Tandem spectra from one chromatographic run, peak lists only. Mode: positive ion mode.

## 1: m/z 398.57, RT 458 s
{"mzs": [114.20,231.29,242.42,259.39,287.41,305.44,319.47,323.43,333.46,337.50,347.49,351.46,351.49,365.49,365.52,383.51,383.55],
 "intensities": [58,10,100,21,24,38,28,25,39,27,24,29,37,30,70,33,39]}

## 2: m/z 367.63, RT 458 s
{"mzs": [117.21,175.31,243.38,273.38,289.43,291.41,305.44,315.47,332.52,333.46,333.50,336.48,349.51,350.51,351.49,351.53],
 "intensities": [100,30,24,27,27,21,28,22,25,47,49,40,26,27,57,38]}

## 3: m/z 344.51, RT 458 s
{"mzs": [173.54,189.28,207.31,217.30,221.34,231.33,235.33,249.36,267.39,277.38,281.42,295.41,309.44,327.47,344.56,344.60],
 "intensities": [30,40,30,46,25,39,47,70,59,52,42,100,73,91,60,91]}

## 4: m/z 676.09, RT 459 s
{"mzs": [112.22,121.18,156.26,173.54,244.40,466.76,484.79,596.00,597.01,614.03,615.03,632.06,640.03,641.04,658.06,659.07,676.04,676.09],
 "intensities": [5,2,17,2,2,2,2,2,2,3,2,2,3,2,17,7,2,100]}

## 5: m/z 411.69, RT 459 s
{"mzs": [98.19,115.15,152.29,201.31,244.45,258.44,262.48,331.48,345.48,349.51,359.50,363.50,375.64,377.53,393.66,394.67,395.56,411.69],
 "intensities": [2,1,1,3,2,2,2,1,1,2,1,1,5,4,32,7,3,100]}

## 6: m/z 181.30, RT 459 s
{"mzs": [55.07,57.09,67.12,79.13,81.15,91.14,93.16,105.17,107.19,109.17,117.09,119.20,121.18,121.22,135.25,145.25,163.27,181.30],
 "intensities": [6,100,8,42,19,9,26,17,34,27,4,11,10,45,24,23,76,35]}

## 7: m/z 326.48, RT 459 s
{"mzs": [69.10,161.26,175.25,189.28,193.28,205.29,207.31,217.30,235.33,245.32,249.36,263.35,267.39,277.38,287.34,293.43,295.41,311.46],
 "intensities": [25,41,48,79,37,36,64,100,80,46,74,38,73,50,58,37,100,35]}

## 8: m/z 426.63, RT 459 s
{"mzs": [215.34,331.45,331.48,345.51,349.47,359.51,363.50,373.53,377.50,377.53,391.53,391.56,409.55,409.59,426.60,426.63,426.69],
 "intensities": [43,45,43,41,41,44,43,45,49,45,68,100,80,82,56,42,28]}

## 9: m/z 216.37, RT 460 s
{"mzs": [57.09,79.13,81.15,93.16,105.17,107.19,109.17,119.20,121.22,125.22,135.25,139.21,145.25,163.27,181.30,199.33],
 "intensities": [53,10,6,6,5,12,7,6,17,6,19,5,16,74,100,28]}

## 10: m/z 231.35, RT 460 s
{"mzs": [55.07,79.13,83.17,93.16,111.19,115.15,121.18,139.21,153.24,167.24,171.27,185.26,199.29],
 "intensities": [7,3,5,31,22,2,12,100,3,57,5,3,5]}

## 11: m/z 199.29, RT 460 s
{"mzs": [55.07,55.11,57.09,79.13,83.17,93.16,107.19,111.15,111.19,115.15,121.18,121.22,135.25,139.21,145.25,163.27,167.24,181.30],
 "intensities": [16,4,20,7,9,26,4,7,26,3,8,5,5,100,4,17,39,9]}

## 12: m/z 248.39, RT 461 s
{"mzs": [55.07,83.17,85.04,93.16,111.19,115.15,121.18,139.21,153.24,167.24,171.27,185.26,199.29],
 "intensities": [3,3,2,19,14,2,10,100,5,86,7,4,31]}

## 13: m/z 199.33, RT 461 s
{"mzs": [55.07,55.11,57.09,79.13,83.17,93.16,107.19,111.15,111.19,115.15,121.18,121.22,135.25,139.21,145.24,163.27,167.24,181.30],
 "intensities": [17,4,20,5,8,24,4,6,25,2,9,5,5,100,4,15,36,7]}

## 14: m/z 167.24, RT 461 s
{"mzs": [55.07,55.11,67.12,79.13,83.13,83.17,85.04,91.14,93.16,95.14,97.16,107.19,111.15,111.19,121.18,129.18,139.21,167.24],
 "intensities": [69,16,4,7,6,23,14,7,20,6,5,5,20,43,8,6,100,26]}

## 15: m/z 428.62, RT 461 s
{"mzs": [317.45,321.45,335.44,335.48,345.48,349.51,363.47,363.50,367.54,377.53,381.50,381.53,395.53,395.56,413.55,413.59],
 "intensities": [44,38,42,54,34,36,40,72,35,48,51,75,62,100,38,55]}

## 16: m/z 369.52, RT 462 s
{"mzs": [189.28,217.30,231.33,259.35,273.38,275.40,277.38,289.43,291.41,293.43,303.42,307.46,321.45,335.48,353.47,353.51],
 "intensities": [40,40,53,39,35,40,44,37,47,43,39,39,43,100,39,97]}

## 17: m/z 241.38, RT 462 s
{"mzs": [71.12,81.15,85.11,91.14,93.16,107.19,123.17,123.20,127.20,135.21,159.27,163.24,177.30,187.30,195.33,205.33,223.35,241.38],
 "intensities": [17,20,12,34,17,18,5,34,54,21,19,19,46,32,19,100,70,19]}

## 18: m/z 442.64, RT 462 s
{"mzs": [289.39,303.42,317.42,331.45,349.47,363.50,367.50,377.50,377.53,381.53,391.53,391.56,395.53,409.56,409.59,427.58],
 "intensities": [31,31,31,30,58,35,36,57,39,34,31,35,75,100,59,59]}

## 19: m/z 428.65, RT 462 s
{"mzs": [301.41,315.44,319.43,333.46,347.49,351.49,361.49,365.52,375.52,375.55,379.51,393.54,393.58,410.63,411.57,428.62,428.67,428.70],
 "intensities": [31,31,30,52,31,50,59,44,37,29,72,100,56,67,81,29,49,33]}

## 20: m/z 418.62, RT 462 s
{"mzs": [201.31,263.35,273.38,291.41,305.44,323.43,323.47,351.46,351.49,365.52,369.48,383.51,383.55,418.55,418.60,418.64,418.67,418.71],
 "intensities": [23,21,20,21,20,24,20,23,34,21,27,30,29,38,23,26,72,100]}

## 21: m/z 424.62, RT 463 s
{"mzs": [331.45,331.48,345.51,349.47,359.47,359.50,363.50,373.53,377.50,377.53,391.53,391.56,408.63,409.55,409.59,409.64],
 "intensities": [23,22,18,21,17,22,20,22,25,24,34,47,100,40,38,18]}

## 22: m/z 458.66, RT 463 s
{"mzs": [173.54,315.44,333.46,347.49,361.49,365.49,365.52,375.52,393.51,393.54,407.57,411.54,411.57,425.57,425.60,443.63],
 "intensities": [29,37,35,46,31,35,51,41,55,78,64,41,48,51,100,29]}

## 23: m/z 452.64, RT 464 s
{"mzs": [357.49,357.52,371.52,371.55,375.52,385.51,389.38,389.55,399.58,403.54,417.57,417.60,420.58,421.57,435.60,435.63,452.64,452.68],
 "intensities": [46,37,33,38,56,38,20,42,45,64,83,92,34,33,100,79,70,46]}

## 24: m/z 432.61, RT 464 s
{"mzs": [144.22,277.38,291.41,305.40,319.43,323.43,337.46,355.49,365.49,365.52,369.52,383.51,397.54,432.60,432.63,432.67,432.70,432.74],
 "intensities": [33,59,37,49,37,44,75,44,95,35,42,100,92,37,46,54,48,33]}

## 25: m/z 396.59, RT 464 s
{"mzs": [301.41,301.44,315.47,319.43,319.47,329.46,333.46,333.50,343.49,347.46,347.49,361.49,361.52,379.51,379.55,396.56],
 "intensities": [37,48,40,41,34,37,34,39,40,36,41,52,91,84,100,50]}

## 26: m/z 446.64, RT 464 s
{"mzs": [245.36,273.38,291.41,319.43,333.46,337.46,347.46,351.49,361.49,365.48,365.52,379.51,393.54,397.54,411.57,446.63,446.70,446.73],
 "intensities": [29,32,39,46,40,29,30,60,36,27,31,87,38,67,100,29,36,40]}

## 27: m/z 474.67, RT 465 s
{"mzs": [347.46,347.49,361.49,365.48,375.48,379.51,389.55,407.54,407.57,411.57,421.57,421.60,425.57,425.60,439.60,439.63,474.72,474.76],
 "intensities": [40,40,46,41,38,76,45,71,64,40,45,58,73,49,88,80,24,100]}

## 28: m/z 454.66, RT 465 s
{"mzs": [313.45,327.45,341.48,345.48,359.51,373.53,377.53,387.53,391.56,401.56,405.56,419.55,419.59,419.62,437.58,437.61,454.66],
 "intensities": [26,25,32,27,52,33,40,43,33,41,54,29,100,37,32,93,46]}

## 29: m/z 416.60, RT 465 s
{"mzs": [261.37,289.39,303.42,307.42,321.45,335.44,339.48,349.47,353.51,363.50,367.50,380.54,381.53,381.57,399.56,416.55,416.66,416.69],
 "intensities": [9,8,8,6,13,7,8,15,9,8,16,32,17,5,12,100,6,8]}

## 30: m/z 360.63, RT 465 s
{"mzs": [81.15,95.18,98.16,98.19,112.22,123.20,140.25,155.26,158.27,172.30,173.31,190.33,324.57,342.60,343.61,360.63],
 "intensities": [10,43,6,15,11,23,47,26,22,100,8,35,7,18,4,69]}

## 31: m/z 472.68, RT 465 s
{"mzs": [131.20,345.48,359.50,363.50,377.53,387.53,391.56,405.52,405.56,419.59,423.55,423.58,437.58,437.61,438.62,455.64,472.74,472.77],
 "intensities": [34,46,50,38,56,47,35,37,77,53,43,79,50,100,36,60,35,25]}

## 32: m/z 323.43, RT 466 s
{"mzs": [149.21,189.24,189.28,203.31,217.26,217.34,235.29,245.36,259.32,263.39,273.38,277.35,291.37,291.41,305.44,305.48,309.40,323.47],
 "intensities": [16,18,20,23,59,23,46,27,100,26,16,86,76,19,23,17,19,51]}

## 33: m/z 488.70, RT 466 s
{"mzs": [173.54,361.49,375.52,379.51,393.54,403.54,407.54,407.57,421.57,421.60,425.60,435.60,435.63,439.60,453.63,453.66,471.65,488.79],
 "intensities": [56,43,58,43,62,36,36,36,94,43,37,55,57,71,100,47,40,60]}

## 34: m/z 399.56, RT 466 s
{"mzs": [245.36,261.37,287.41,289.39,305.44,319.47,321.45,333.46,337.50,347.49,351.46,351.49,365.49,365.52,383.51,383.55],
 "intensities": [30,33,41,29,53,37,29,51,33,36,29,50,31,100,41,76]}

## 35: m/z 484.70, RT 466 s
{"mzs": [359.47,373.50,373.53,391.53,391.56,401.56,405.56,419.55,419.59,423.58,433.61,433.65,437.58,437.61,451.61,451.64,469.64,469.67],
 "intensities": [37,34,42,59,40,46,41,60,74,41,61,16,73,49,84,100,50,53]}

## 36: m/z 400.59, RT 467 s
{"mzs": [247.34,265.37,275.36,279.40,289.39,289.43,307.42,321.45,325.45,335.44,335.48,339.48,353.47,367.50,367.54,385.53],
 "intensities": [51,38,45,42,43,40,71,41,66,60,41,48,100,78,61,66]}

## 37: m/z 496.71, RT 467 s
{"mzs": [369.50,383.53,401.56,415.59,429.58,433.62,443.61,443.65,447.61,461.64,461.67,462.64,479.63,479.67,479.70,480.67,496.71,496.78],
 "intensities": [30,34,51,34,50,35,48,45,50,100,52,38,35,68,34,28,45,31]}

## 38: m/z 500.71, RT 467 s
{"mzs": [173.54,373.50,387.53,391.53,405.56,415.55,423.59,433.58,433.62,437.61,447.61,447.64,451.61,452.61,465.64,465.67,466.64,483.67],
 "intensities": [30,39,37,38,50,33,38,73,36,33,47,48,62,31,100,85,48,54]}

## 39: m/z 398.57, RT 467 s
{"mzs": [131.20,261.37,275.40,289.39,303.42,317.45,321.45,331.45,335.48,345.51,349.47,363.50,363.54,381.53,381.57,398.58,398.66],
 "intensities": [89,33,39,36,64,38,45,48,48,34,77,100,59,96,37,45,17]}

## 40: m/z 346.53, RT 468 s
{"mzs": [107.16,121.18,135.18,149.21,153.21,167.24,181.27,205.29,219.32,247.34,248.35,265.37,279.40,280.40,311.46,346.54,346.62],
 "intensities": [31,14,11,79,28,82,35,19,12,55,10,18,100,15,21,16,32]}

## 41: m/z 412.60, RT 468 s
{"mzs": [291.41,301.44,305.40,319.43,319.47,337.46,347.46,347.49,351.49,361.52,365.49,365.52,379.51,379.55,397.54,397.58],
 "intensities": [33,38,31,48,41,44,39,52,42,41,64,42,74,100,76,56]}

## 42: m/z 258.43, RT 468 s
{"mzs": [85.15,93.16,111.19,113.17,119.20,121.22,149.28,159.27,177.30,195.33,205.33,223.35,241.38,258.43,258.48],
 "intensities": [3,3,46,100,2,8,2,3,12,11,12,40,27,4,4]}

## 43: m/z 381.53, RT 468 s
{"mzs": [114.20,131.20,131.25,205.33,215.32,243.34,271.40,287.41,303.42,319.47,329.46,333.46,347.49,363.50,365.52,381.53,381.69],
 "intensities": [34,31,48,35,40,30,29,34,39,49,32,32,80,31,100,54,74]}

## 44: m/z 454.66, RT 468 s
{"mzs": [201.31,343.49,361.49,361.52,375.52,375.55,379.52,389.51,389.55,403.58,407.54,407.57,421.57,421.60,439.60,439.63],
 "intensities": [100,36,38,41,30,30,34,39,49,47,59,49,68,93,53,57]}

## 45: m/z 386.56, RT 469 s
{"mzs": [231.33,245.36,259.35,263.39,273.38,277.38,291.41,305.44,309.44,319.43,323.47,333.46,337.46,351.49,351.53,369.52,386.65],
 "intensities": [42,43,38,39,33,47,89,37,45,61,48,34,92,100,41,73,46]}

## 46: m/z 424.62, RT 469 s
{"mzs": [269.38,287.41,301.44,329.47,343.50,347.49,357.49,361.52,371.52,375.52,389.55,389.58,407.54,407.57,424.58,424.62],
 "intensities": [22,24,27,39,29,32,27,42,27,50,85,29,23,100,32,51]}

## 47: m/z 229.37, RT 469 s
{"mzs": [55.07,91.14,93.16,95.18,97.20,101.12,105.17,119.20,133.23,137.23,147.26,151.26,165.25,165.29,179.28,193.31,211.34,229.37],
 "intensities": [21,30,21,18,19,32,23,100,25,54,60,32,34,38,19,92,20,23]}

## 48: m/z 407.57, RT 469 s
{"mzs": [241.36,269.38,287.41,301.44,329.46,345.51,357.49,373.50,373.53,375.52,389.55,391.53,391.56,407.54,407.57,407.62],
 "intensities": [27,27,26,26,32,25,26,27,63,32,33,34,58,55,100,31]}

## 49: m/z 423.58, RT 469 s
{"mzs": [285.39,301.44,329.46,343.49,345.48,345.51,361.52,363.50,375.52,389.55,389.58,406.56,406.59,407.54,407.57,423.51,423.58,423.67],
 "intensities": [32,30,44,30,34,29,44,29,43,89,35,32,33,33,100,48,89,32]}

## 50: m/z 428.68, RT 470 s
{"mzs": [252.41,273.38,301.41,315.43,333.46,347.49,351.49,361.49,361.52,365.52,375.55,379.51,392.67,393.54,393.58,393.67,411.57,428.68],
 "intensities": [6,3,2,3,4,2,3,4,2,3,3,6,13,7,4,3,5,100]}

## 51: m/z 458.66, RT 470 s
{"mzs": [303.42,331.45,345.48,349.47,363.50,377.50,381.53,391.53,391.56,395.56,405.56,405.59,409.55,423.58,423.62,441.61,458.71,458.75],
 "intensities": [29,37,41,29,54,27,29,64,27,29,39,29,68,100,43,59,17,19]}

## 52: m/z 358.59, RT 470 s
{"mzs": [203.31,214.37,229.41,256.46,263.39,281.38,281.42,291.41,295.45,305.44,309.40,309.44,323.47,341.50,358.59,358.63],
 "intensities": [2,5,10,7,3,3,3,2,2,2,3,3,5,3,100,3]}

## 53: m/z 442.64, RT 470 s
{"mzs": [287.41,329.46,333.46,347.49,361.52,365.52,375.52,379.55,389.55,393.51,393.54,407.54,407.57,425.57,425.60,442.65,442.70,442.73],
 "intensities": [27,31,27,46,28,30,59,35,41,35,59,34,100,30,74,31,15,18]}

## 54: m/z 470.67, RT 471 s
{"mzs": [329.46,343.46,357.49,375.52,389.55,393.54,403.54,403.57,407.57,417.57,417.60,421.57,421.60,435.60,435.63,453.63,453.66,470.67],
 "intensities": [31,32,39,54,42,33,57,33,39,37,46,68,31,100,65,71,50,25]}

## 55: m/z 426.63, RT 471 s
{"mzs": [313.45,331.45,331.48,345.51,349.47,359.50,363.50,373.53,377.50,377.53,391.53,391.56,409.55,409.59,426.60,426.64,426.69,426.72],
 "intensities": [20,21,25,21,25,26,21,22,29,25,30,64,35,52,22,21,14,100]}

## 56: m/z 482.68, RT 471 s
{"mzs": [173.54,369.54,373.50,387.53,401.56,405.56,415.55,415.59,419.59,429.58,429.62,433.58,447.61,447.64,465.64,465.67,482.68,482.72],
 "intensities": [50,35,36,53,38,39,48,45,36,41,51,72,97,100,78,64,37,38]}

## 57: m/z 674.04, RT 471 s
{"mzs": [111.15,173.54,173.55,176.28,177.29,206.32,234.34,529.70,547.72,585.93,586.94,607.80,621.84,639.87,673.94,673.97,673.98,674.04],
 "intensities": [1,4,2,19,2,5,2,1,1,24,11,1,1,1,1,3,2,100]}

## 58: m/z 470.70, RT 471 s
{"mzs": [357.49,357.52,361.49,375.52,389.55,393.54,403.54,403.57,407.57,417.57,417.60,421.57,435.60,435.63,436.60,453.62,453.66,470.67],
 "intensities": [38,36,40,62,43,38,64,49,51,40,56,85,100,82,54,73,38,25]}

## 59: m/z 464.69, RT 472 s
{"mzs": [89.13,93.16,105.17,119.20,143.18,173.55,223.28,369.54,387.53,415.55,429.58,429.62,433.58,447.61,447.65,464.65,464.69,464.73],
 "intensities": [37,39,40,48,54,40,43,38,35,32,49,76,34,77,100,46,57,33]}

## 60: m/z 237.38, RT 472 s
{"mzs": [85.11,93.16,117.19,121.18,131.22,135.21,149.24,159.27,163.24,177.23,177.27,177.30,181.27,191.30,209.32,219.36,237.35,237.38],
 "intensities": [4,15,11,12,13,26,15,25,23,5,32,14,20,13,11,16,21,100]}

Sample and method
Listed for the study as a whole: Synechococcus, environmental samples
Acquired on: Orbitrap ID-X
Method: Orbitrap ID-X, positive mode, MS2
Material: marine dissolved organic matter
Extract: PPL solid-phase extraction
Dataset: DOM Interlab-LCMS 2021 - lab13
